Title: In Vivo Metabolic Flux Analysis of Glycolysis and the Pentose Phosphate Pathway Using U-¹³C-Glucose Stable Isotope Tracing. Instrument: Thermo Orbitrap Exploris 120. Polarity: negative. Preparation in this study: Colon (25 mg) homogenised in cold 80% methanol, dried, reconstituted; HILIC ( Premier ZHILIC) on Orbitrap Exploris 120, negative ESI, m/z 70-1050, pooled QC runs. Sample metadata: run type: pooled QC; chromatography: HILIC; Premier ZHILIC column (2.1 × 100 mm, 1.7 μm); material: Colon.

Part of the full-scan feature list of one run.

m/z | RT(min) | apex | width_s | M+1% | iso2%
559.3045 | 0.55 | 6.2e5 | 4 | - | -
494.3253 | 0.55 | 5.6e5 | 2 | - | -
488.3143 | 0.55 | 5.3e5 | 2 | - | -
490.3302 | 0.55 | 4.4e5 | 3 | - | -
469.2571 | 0.55 | 4.0e5 | 3 | - | -
505.2572 | 0.55 | 3.3e5 | 2 | - | -
576.3305 | 0.55 | 2.9e5 | 4 | - | -
486.2981 | 0.55 | 2.8e5 | 4 | - | -
201.1496 | 0.55 | 2.6e5 | 4 | - | -
528.3096 | 0.55 | 1.2e6 | 3 | 37 | -
481.2572 | 0.55 | 1.0e6 | 2 | 20 | -
1049.6781 | 0.55 | 6.9e5 | 2 | - | -
199.1340 | 0.55 | 6.6e5 | 2 | - | -
492.3459 | 0.55 | 3.8e5 | 4 | - | -
327.2178 | 0.55 | 3.4e5 | 3 | - | -
495.2727 | 0.55 | 3.3e5 | 2 | - | -
613.2635 | 0.55 | 2.8e5 | 2 | - | -
460.2833 | 0.56 | 2.4e6 | 2 | 33 | -
143.1078 | 0.56 | 2.0e6 | 2 | - | -
129.0194 | 0.56 | 1.3e6 | 1 | - | -
450.2991 | 0.56 | 9.3e5 | 2 | 21 | -
562.2244 | 0.56 | 8.0e5 | 2 | 31 | -
233.0965 | 0.56 | 7.7e5 | 1 | - | -
526.2947 | 0.56 | 6.8e5 | 2 | 30 | -
561.3309 | 0.56 | 6.6e5 | 3 | - | -
566.3460 | 0.56 | 6.0e5 | 4 | 34 | -
301.1228 | 0.56 | 5.9e5 | 2 | - | -
211.1340 | 0.56 | 4.6e5 | 2 | - | -
199.1704 | 0.56 | 4.5e5 | 2 | - | -
260.0962 | 0.56 | 4.4e5 | 2 | - | -
492.3093 | 0.56 | 4.1e5 | 3 | - | -
287.2228 | 0.56 | 4.0e5 | 2 | - | -
959.6460 | 0.56 | 4.0e5 | 2 | - | -
435.2516 | 0.56 | 2.7e5 | 5 | - | -
504.3097 | 0.56 | 1.9e6 | 3 | 41 | -
253.1445 | 0.56 | 1.9e6 | 2 | - | -
536.2086 | 0.56 | 1.4e6 | 2 | 29 | -
540.3669 | 0.56 | 1.4e6 | 3 | 34 | -
502.2941 | 0.56 | 1.3e6 | 2 | 34 | -
360.1962 | 0.56 | 8.7e5 | 2 | - | -
274.1119 | 0.56 | 8.6e5 | 1 | - | -
99.0088 | 0.56 | 6.7e5 | 1 | - | -
534.3563 | 0.56 | 6.3e5 | 2 | - | -
369.2142 | 0.56 | 6.1e5 | 2 | - | -
931.6157 | 0.56 | 5.7e5 | 2 | 76 | -
532.3411 | 0.56 | 4.5e5 | 3 | - | -
957.6307 | 0.56 | 4.4e5 | 3 | 79 | -
1003.6719 | 0.56 | 3.7e5 | 1 | - | -
530.3255 | 0.56 | 3.5e5 | 2 | - | -
360.1487 | 0.56 | 3.5e5 | 2 | - | -
600.2035 | 0.56 | 3.2e5 | 2 | - | -
564.2399 | 0.56 | 3.0e5 | 3 | - | -
1001.6570 | 0.56 | 3.0e5 | 3 | - | -
535.3154 | 0.56 | 2.9e5 | 3 | - | -
463.3431 | 0.56 | 2.8e5 | 3 | - | -
442.2067 | 0.56 | 2.7e5 | 8 | - | -
466.2940 | 0.57 | 2.0e6 | 2 | 22 | -
578.2190 | 0.57 | 1.7e6 | 2 | 29 | -
975.6413 | 0.57 | 1.6e6 | 2 | 52 | -
973.6256 | 0.57 | 1.5e6 | 2 | 43 | -
165.0921 | 0.57 | 1.4e6 | 1 | - | -
187.1340 | 0.57 | 1.3e6 | 2 | - | -
329.2335 | 0.57 | 1.3e6 | 2 | 17 | -
203.0824 | 0.57 | 1.3e6 | 2 | - | -
353.2333 | 0.57 | 1.1e6 | 2 | 24 | -
947.6107 | 0.57 | 1.1e6 | 2 | 64 | -
79.9573 | 0.57 | 9.3e5 | 1 | - | -
233.1183 | 0.57 | 8.8e5 | 2 | - | -
668.3241 | 0.57 | 6.1e5 | 1 | - | -
271.2067 | 0.57 | 5.9e5 | 1 | - | -
466.3303 | 0.57 | 5.7e5 | 2 | - | -
422.2675 | 0.57 | 5.4e5 | 3 | 43 | -
832.5343 | 0.57 | 5.2e5 | 2 | - | -
598.3722 | 0.57 | 4.6e5 | 2 | 53 | -
189.1285 | 0.57 | 4.5e5 | 1 | - | -
788.5084 | 0.57 | 4.3e5 | 1 | - | -
173.9909 | 0.57 | 4.3e5 | 1 | - | -
202.0543 | 0.57 | 4.2e5 | 1 | - | -
576.2035 | 0.57 | 3.9e5 | 2 | - | -
830.5187 | 0.57 | 3.7e5 | 2 | - | -
185.1183 | 0.57 | 3.4e5 | 2 | - | -
583.1984 | 0.57 | 3.0e5 | 2 | - | -
971.6102 | 0.57 | 2.9e5 | 2 | - | -
296.0823 | 0.57 | 2.2e6 | 1 | 15 | -
315.1966 | 0.57 | 2.1e6 | 2 | 24 | -
221.0820 | 0.57 | 2.1e6 | 1 | - | -
203.0866 | 0.57 | 1.8e6 | 4 | - | -
438.2990 | 0.57 | 1.7e6 | 2 | 29 | -
552.2038 | 0.57 | 1.3e6 | 2 | 32 | -
886.6177 | 0.57 | 1.1e6 | 2 | 50 | -
570.3410 | 0.57 | 6.9e5 | 2 | 34 | -
349.2384 | 0.57 | 6.2e5 | 1 | - | -
450.2071 | 0.57 | 5.3e5 | 2 | - | -
804.5033 | 0.57 | 4.1e5 | 1 | - | -
259.1915 | 0.57 | 3.8e5 | 2 | - | -
434.2676 | 0.57 | 3.7e5 | 3 | - | -
381.2645 | 0.57 | 3.4e5 | 2 | - | -
257.1758 | 0.57 | 3.1e5 | 1 | - | -
301.1575 | 0.57 | 3.0e5 | 1 | - | -
239.0674 | 0.57 | 2.8e5 | 7 | - | -
438.2626 | 0.57 | 2.6e5 | 5 | - | -
383.2438 | 0.57 | 8.4e5 | 4 | 24 | -
329.1904 | 0.57 | 7.9e5 | 2 | - | -
487.3067 | 0.57 | 6.1e5 | 3 | - | -
369.2280 | 0.57 | 5.8e5 | 2 | - | -
551.2548 | 0.57 | 5.1e5 | 1 | - | -
270.1169 | 0.57 | 4.3e5 | 1 | - | -
356.1034 | 0.57 | 4.0e5 | 1 | - | -
408.2520 | 0.57 | 3.9e5 | 1 | - | -
496.3044 | 0.57 | 3.6e5 | 5 | - | -
424.2470 | 0.57 | 3.4e5 | 3 | - | -
80.9652 | 0.57 | 3.2e5 | 4 | - | -
251.1289 | 0.57 | 2.9e5 | 1 | - | -
405.2646 | 0.58 | 5.9e5 | 3 | - | -
158.9391 | 0.58 | 1.1e6 | 6 | - | -
498.2894 | 0.58 | 7.8e5 | 3 | - | -
489.3225 | 0.58 | 4.9e5 | 3 | - | -
512.2688 | 0.59 | 8.8e5 | 3 | 46 | -
112.9856 | 0.59 | 2.1e6 | 1 | - | -
204.1241 | 0.60 | 4.8e5 | 3 | - | -
636.3492 | 0.60 | 3.7e5 | 11 | - | -
554.3176 | 0.60 | 3.6e5 | 2 | - | -
504.2633 | 0.60 | 2.7e5 | 4 | - | -
121.0408 | 0.61 | 2.9e5 | 4 | - | -
89.0244 | 0.61 | 3.8e5 | 19 | - | -
191.9838 | 0.63 | 3.7e5 | 39 | - | -
731.3070 | 0.63 | 3.3e5 | 17 | 56 | -
125.0357 | 0.63 | 3.7e5 | 5 | - | -
141.0169 | 0.64 | 4.0e5 | 16 | - | -
730.3083 | 0.64 | 3.6e5 | 17 | - | -
114.9341 | 0.66 | 4.1e5 | 5 | - | -
158.9391 | 0.66 | 1.4e6 | 5 | - | -
134.8947 | 0.67 | 1.0e6 | 8 | - | -
114.9493 | 0.67 | 2.9e5 | 36 | - | -
117.9287 | 0.68 | 9.5e5 | 6 | - | -
234.9758 | 0.69 | 2.2e6 | 19 | - | -
241.0830 | 0.69 | 2.0e6 | 2 | 13 | -
277.0597 | 0.69 | 2.7e5 | 6 | - | -
530.3017 | 0.71 | 4.3e5 | 14 | - | -
241.0830 | 0.71 | 2.3e6 | 3 | - | -
612.2609 | 0.71 | 6.4e5 | 17 | - | -
168.9896 | 0.73 | 1.3e6 | 1 | - | -
173.9866 | 0.75 | 2.8e5 | 2 | - | -
241.0830 | 0.75 | 2.0e6 | 2 | - | -
158.9391 | 0.75 | 1.4e6 | 8 | - | -
171.1027 | 0.75 | 5.1e5 | 8 | - | -
174.0230 | 0.75 | 4.6e5 | 4 | - | -
234.9758 | 0.76 | 2.0e6 | 2 | - | -
112.0516 | 0.76 | 3.1e5 | 18 | - | -
137.0244 | 0.77 | 3.4e5 | 4 | - | -
234.9758 | 0.78 | 2.0e6 | 8 | - | -
134.8948 | 0.78 | 1.1e6 | 1 | - | -
200.0135 | 0.78 | 2.9e5 | 2 | - | -
136.8917 | 0.79 | 4.5e5 | 9 | - | -
129.0557 | 0.80 | 1.7e6 | 2 | 7 | -
134.8947 | 0.80 | 1.4e6 | 2 | - | -
200.0135 | 0.80 | 3.4e5 | 4 | - | -
201.0255 | 0.80 | 3.6e5 | 15 | - | -
229.9298 | 0.80 | 3.4e5 | 11 | - | -
154.9474 | 0.80 | 2.7e5 | 6 | - | -
271.9404 | 0.80 | 2.6e5 | 9 | - | -
194.9058 | 0.81 | 4.4e5 | 5 | - | -
158.9391 | 0.82 | 1.1e6 | 1 | - | -
182.0459 | 0.83 | 3.2e5 | 4 | - | -
129.0557 | 0.83 | 1.5e6 | 3 | - | -
227.9587 | 0.83 | 4.3e5 | 3 | - | -
118.9269 | 0.83 | 3.6e5 | 20 | - | -
117.9287 | 0.84 | 1.4e6 | 9 | 9 | -
114.9341 | 0.84 | 6.8e5 | 15 | - | -
634.3839 | 0.84 | 5.4e5 | 3 | 36 | 10
112.0170 | 0.84 | 3.7e5 | 2 | - | -
226.9608 | 0.84 | 3.6e5 | 4 | - | -
221.0060 | 0.84 | 2.6e5 | 4 | - | -
606.3525 | 0.84 | 2.2e6 | 3 | 29 | 7
265.1479 | 0.84 | 1.4e6 | 4 | 13 | 5
339.9858 | 0.84 | 5.1e5 | 2 | 12 | -
287.9799 | 0.84 | 4.0e5 | 4 | - | -
245.0292 | 0.84 | 3.1e5 | 2 | - | -
188.0023 | 0.84 | 2.9e5 | 2 | - | -
632.3683 | 0.84 | 2.7e5 | 3 | 35 | -
338.9881 | 0.84 | 2.6e5 | 3 | - | -
158.9391 | 0.84 | 1.5e6 | 1 | - | -
210.9453 | 0.84 | 5.4e5 | 3 | - | -
293.1799 | 0.84 | 3.6e5 | 4 | 22 | -
286.9820 | 0.84 | 3.6e5 | 3 | 13 | 34
278.9670 | 0.84 | 2.9e5 | 2 | - | -
99.9258 | 0.84 | 2.6e5 | 27 | - | -
325.1843 | 0.84 | 2.6e5 | 21 | 24 | -
158.9010 | 0.86 | 4.4e5 | 1 | - | -
286.9417 | 0.86 | 2.6e5 | 2 | - | -
232.8592 | 0.87 | 2.3e6 | 1 | - | -
233.8973 | 0.87 | 1.1e6 | 2 | 5 | 11
209.8529 | 0.87 | 6.2e5 | 2 | - | -
234.8550 | 0.87 | 3.2e5 | 1 | - | -
303.9392 | 0.87 | 2.7e5 | 2 | - | -
217.0176 | 0.88 | 6.7e5 | 3 | 9 | 6
129.0557 | 0.88 | 1.3e6 | 6 | - | -
233.0125 | 0.89 | 7.6e5 | 3 | - | -
101.0608 | 0.90 | 3.0e5 | 6 | - | -
73.0295 | 0.91 | 4.6e5 | 19 | - | -
134.8947 | 0.92 | 1.4e6 | 5 | - | -
158.9391 | 0.92 | 1.3e6 | 6 | - | -
227.0674 | 0.93 | 1.8e6 | 4 | 10 | -
263.0440 | 0.93 | 3.0e5 | 4 | 13 | -
159.9392 | 0.93 | 2.7e5 | 28 | - | -
160.9355 | 0.93 | 4.0e5 | 14 | - | -
234.9758 | 0.94 | 2.1e6 | 3 | - | -
117.9287 | 0.94 | 1.3e6 | 5 | - | -
189.0339 | 0.96 | 5.1e5 | 3 | - | -
234.9758 | 0.96 | 2.1e6 | 1 | - | -
223.0360 | 0.96 | 7.1e5 | 4 | - | -
233.0125 | 0.97 | 1.3e6 | 3 | 11 | 5
149.0608 | 0.97 | 1.1e6 | 5 | 13 | -
194.9058 | 0.97 | 1.1e6 | 6 | - | -
118.9269 | 1.00 | 3.0e5 | 6 | - | -
161.9136 | 1.00 | 2.9e5 | 12 | - | -
194.9058 | 1.01 | 1.3e6 | 3 | - | -
158.9391 | 1.01 | 1.3e6 | 4 | - | -
114.9341 | 1.01 | 5.1e5 | 5 | - | -
216.8538 | 1.02 | 9.4e5 | 14 | - | -
153.9816 | 1.03 | 3.4e5 | 1 | - | -
257.0779 | 1.04 | 8.4e5 | 5 | 12 | -
141.0169 | 1.05 | 4.2e5 | 15 | - | -
153.9816 | 1.05 | 3.7e5 | 3 | - | -
80.9652 | 1.05 | 3.4e5 | 4 | - | -
158.9391 | 1.06 | 1.3e6 | 4 | - | -
119.9761 | 1.06 | 5.1e5 | 5 | - | -
234.9758 | 1.07 | 2.2e6 | 6 | - | -
168.9894 | 1.07 | 1.2e6 | 2 | - | -
217.0030 | 1.08 | 7.3e5 | 16 | - | -
271.9404 | 1.08 | 4.6e5 | 19 | - | -
154.9474 | 1.08 | 3.8e5 | 15 | - | -
83.0138 | 1.09 | 3.5e5 | 3 | 5 | -
293.1754 | 1.09 | 3.0e5 | 4 | 23 | -
172.9579 | 1.09 | 2.6e5 | 16 | - | -
159.0299 | 1.09 | 4.1e5 | 3 | - | -
208.1190 | 1.09 | 2.9e5 | 5 | - | -
234.9758 | 1.10 | 2.3e6 | 2 | - | -
129.0194 | 1.10 | 9.1e5 | 2 | - | -
87.0087 | 1.10 | 6.8e5 | 1 | - | -
141.0169 | 1.10 | 3.9e5 | 1 | - | -
168.9894 | 1.10 | 1.2e6 | 2 | - | -
87.0087 | 1.11 | 1.0e6 | 2 | - | -
204.1241 | 1.11 | 5.7e5 | 5 | - | -
512.2502 | 1.12 | 9.5e5 | 2 | 30 | -
389.1218 | 1.13 | 5.1e5 | 3 | 23 | -
203.0866 | 1.13 | 4.1e5 | 5 | - | -
300.0051 | 1.14 | 7.1e5 | 4 | - | -
299.0071 | 1.15 | 4.8e5 | 4 | 12 | 43
134.8946 | 1.15 | 3.8e5 | 1 | - | -
405.0956 | 1.15 | 2.9e5 | 3 | - | -
268.0439 | 1.15 | 2.7e5 | 3 | - | -
194.9057 | 1.16 | 4.0e5 | 1 | - | -
282.9916 | 1.16 | 1.1e6 | 2 | 7 | 3
115.0401 | 1.17 | 5.1e5 | 3 | - | -
640.2402 | 1.17 | 3.9e5 | 31 | - | -
141.0170 | 1.18 | 3.9e5 | 5 | - | -
175.0183 | 1.18 | 2.4e6 | 3 | - | -
227.9972 | 1.18 | 5.0e5 | 3 | 11 | -
114.9341 | 1.18 | 4.7e5 | 3 | - | -
168.9894 | 1.19 | 1.1e6 | 7 | - | -
158.9391 | 1.19 | 1.1e6 | 1 | - | -
233.9725 | 1.19 | 6.6e5 | 4 | - | -
101.0608 | 1.19 | 4.1e5 | 3 | - | -
134.8949 | 1.20 | 8.8e5 | 1 | - | -
384.0255 | 1.21 | 3.8e5 | 5 | 14 | 19
194.0127 | 1.21 | 2.8e5 | 1 | - | -
267.0928 | 1.21 | 1.1e6 | 4 | 6 | -
369.2282 | 1.21 | 8.6e5 | 13 | 30 | -
119.9761 | 1.21 | 4.1e5 | 4 | - | -
326.1107 | 1.21 | 2.6e6 | 4 | 14 | 2
158.9391 | 1.21 | 1.3e6 | 3 | - | -
194.9059 | 1.21 | 1.1e6 | 5 | - | -
525.3029 | 1.21 | 1.1e6 | 36 | - | -
619.2889 | 1.21 | 9.4e5 | 29 | 36 | -
141.0169 | 1.21 | 4.4e5 | 2 | - | -
135.0441 | 1.21 | 3.2e5 | 4 | - | -
333.1127 | 1.21 | 2.7e5 | 7 | 20 | -
514.2844 | 1.22 | 1.1e6 | 11 | 30 | 5
114.9341 | 1.22 | 5.9e5 | 9 | - | -
674.3770 | 1.22 | 5.8e5 | 4 | 42 | 14
533.1862 | 1.22 | 4.7e5 | 3 | 30 | -
590.1036 | 1.22 | 2.6e5 | 3 | 44 | -
383.0280 | 1.22 | 1.7e6 | 5 | 11 | -
117.9287 | 1.22 | 1.3e6 | 9 | - | -
382.0303 | 1.22 | 9.2e5 | 5 | - | -
135.0121 | 1.22 | 4.6e5 | 3 | - | -
522.2838 | 1.22 | 4.1e5 | 33 | - | -
358.9836 | 1.22 | 2.8e5 | 5 | 12 | -
641.2386 | 1.22 | 2.8e5 | 29 | - | -
82.9541 | 1.24 | 1.5e6 | 2 | - | -
84.9512 | 1.24 | 4.7e5 | 2 | - | -
141.0169 | 1.25 | 4.7e5 | 2 | - | -
234.9758 | 1.26 | 2.1e6 | 5 | - | -
158.9391 | 1.26 | 1.3e6 | 4 | - | -
134.8947 | 1.26 | 1.2e6 | 6 | - | -
136.8917 | 1.26 | 3.8e5 | 9 | - | -
194.9058 | 1.27 | 1.4e6 | 6 | - | -
467.3014 | 1.27 | 6.0e5 | 12 | 30 | -
201.0255 | 1.27 | 4.9e5 | 34 | - | -
160.9355 | 1.27 | 3.4e5 | 8 | - | -
408.2836 | 1.28 | 1.2e6 | 11 | - | -
229.9298 | 1.28 | 5.1e5 | 9 | - | -
129.0193 | 1.29 | 3.8e5 | 1 | - | -
216.8538 | 1.30 | 8.6e5 | 12 | - | -
141.0169 | 1.30 | 4.4e5 | 4 | - | -
147.0299 | 1.31 | 2.4e6 | 1 | - | -
129.0193 | 1.31 | 6.7e5 | 2 | 7 | -
99.0088 | 1.31 | 3.0e5 | 3 | - | -
168.9894 | 1.32 | 9.8e5 | 2 | - | -
217.0030 | 1.32 | 9.0e5 | 13 | - | -
141.0169 | 1.34 | 4.8e5 | 6 | - | -
234.9758 | 1.34 | 2.3e6 | 9 | - | -
126.9050 | 1.34 | 2.2e6 | 2 | - | -
152.0353 | 1.35 | 6.3e5 | 1 | - | -
255.0987 | 1.35 | 4.1e5 | 3 | 18 | -
140.0353 | 1.35 | 5.2e5 | 1 | - | -
117.9287 | 1.36 | 2.3e6 | 3 | - | -
126.9050 | 1.36 | 1.3e6 | 2 | - | -
150.0230 | 1.36 | 1.1e6 | 1 | - | -
134.8950 | 1.36 | 4.9e5 | 2 | - | -
158.9391 | 1.36 | 1.7e6 | 1 | - | -
325.0654 | 1.36 | 7.8e5 | 3 | 20 | -
73.0295 | 1.36 | 4.7e5 | 15 | - | -
195.0162 | 1.36 | 3.4e5 | 7 | - | -
159.9392 | 1.36 | 2.8e5 | 16 | - | -
360.0008 | 1.37 | 1.6e6 | 3 | - | -
202.1085 | 1.37 | 3.9e5 | 5 | 15 | -
298.9820 | 1.37 | 3.4e5 | 3 | - | -
339.0645 | 1.37 | 3.3e5 | 2 | - | -
119.9761 | 1.37 | 3.0e5 | 11 | - | -
114.9493 | 1.37 | 2.6e5 | 18 | - | -
201.0598 | 1.37 | 1.1e6 | 4 | 16 | -
94.9950 | 1.37 | 5.8e5 | 2 | - | -
299.9799 | 1.37 | 4.7e5 | 3 | - | -
509.2175 | 1.37 | 3.6e5 | 4 | - | -
98.9491 | 1.37 | 3.0e5 | 9 | - | -
153.0306 | 1.38 | 2.1e6 | 4 | - | -
158.9391 | 1.38 | 1.7e6 | 2 | 3 | -
525.0877 | 1.38 | 1.2e6 | 2 | 22 | 9
114.9341 | 1.38 | 1.2e6 | 2 | - | -
168.9894 | 1.38 | 1.2e6 | 9 | - | -
651.3498 | 1.38 | 1.2e6 | 3 | 37 | 10
359.0030 | 1.38 | 1.1e6 | 3 | - | -
543.0514 | 1.38 | 9.6e5 | 2 | - | -
544.0488 | 1.38 | 9.1e5 | 2 | 38 | 12
360.9983 | 1.38 | 6.5e5 | 3 | - | -
566.0311 | 1.38 | 5.3e5 | 2 | 22 | -
788.1192 | 1.38 | 5.1e5 | 2 | 51 | 21
582.0052 | 1.38 | 3.0e5 | 2 | - | -
335.9565 | 1.38 | 2.8e5 | 3 | - | -
306.0579 | 1.38 | 2.5e6 | 5 | 12 | 4
509.1137 | 1.38 | 1.2e6 | 2 | 20 | -
140.0353 | 1.38 | 1.1e6 | 3 | 9 | -
244.0599 | 1.38 | 8.4e5 | 3 | - | -
112.9856 | 1.38 | 6.0e5 | 3 | - | -
787.1211 | 1.38 | 3.2e5 | 2 | - | -
565.0333 | 1.38 | 2.7e5 | 2 | - | -
152.0353 | 1.39 | 2.2e6 | 3 | 8 | 8
177.0339 | 1.39 | 1.7e6 | 2 | 7 | 7
203.0866 | 1.39 | 7.2e5 | 5 | - | -
82.0298 | 1.39 | 6.5e5 | 4 | - | -
181.9951 | 1.39 | 6.4e5 | 3 | - | -
85.0043 | 1.39 | 5.3e5 | 5 | - | -
325.0528 | 1.39 | 4.9e5 | 4 | - | -
182.0459 | 1.39 | 4.6e5 | 4 | - | -
132.0303 | 1.39 | 3.3e5 | 4 | - | -
124.0404 | 1.39 | 3.1e5 | 4 | - | -
228.0514 | 1.39 | 3.0e5 | 3 | - | -
79.9572 | 1.39 | 2.7e5 | 1 | - | -
680.0877 | 1.39 | 2.6e5 | 2 | - | -
80.9652 | 1.40 | 7.1e5 | 4 | - | -
201.0710 | 1.40 | 3.2e5 | 5 | - | -
436.0179 | 1.40 | 1.4e6 | 2 | 11 | -
401.0827 | 1.40 | 1.2e6 | 2 | 13 | -
118.9269 | 1.40 | 8.1e5 | 7 | - | -
417.0566 | 1.40 | 7.6e5 | 2 | 20 | 12
136.0282 | 1.40 | 5.2e5 | 1 | - | -
114.9341 | 1.40 | 1.4e6 | 4 | - | -
435.0204 | 1.40 | 1.2e6 | 2 | - | -
343.9878 | 1.40 | 6.1e5 | 2 | 34 | -
324.9770 | 1.40 | 5.6e5 | 2 | - | -
572.2186 | 1.40 | 4.8e5 | 5 | 32 | -
340.9929 | 1.40 | 4.8e5 | 2 | - | -
124.0074 | 1.40 | 3.1e5 | 7 | - | -
473.9740 | 1.40 | 2.6e5 | 2 | - | -
202.0788 | 1.41 | 1.5e6 | 4 | 14 | -
572.0567 | 1.41 | 8.5e5 | 2 | 24 | -
437.0149 | 1.41 | 4.5e5 | 2 | - | -
594.0389 | 1.41 | 2.9e5 | 2 | - | -
571.0589 | 1.41 | 2.9e5 | 2 | - | -
379.1007 | 1.41 | 2.4e6 | 3 | 18 | -
194.9058 | 1.41 | 7.0e5 | 4 | - | -
196.0087 | 1.41 | 2.9e5 | 7 | - | -
92.0254 | 1.42 | 1.6e6 | 2 | 4 | -
136.0283 | 1.42 | 9.6e5 | 1 | 7 | -
227.9255 | 1.42 | 2.8e5 | 2 | - | -
326.9895 | 1.43 | 1.8e6 | 3 | - | -
235.9567 | 1.43 | 1.4e6 | 3 | 9 | -
309.0257 | 1.43 | 1.2e6 | 3 | 12 | 9
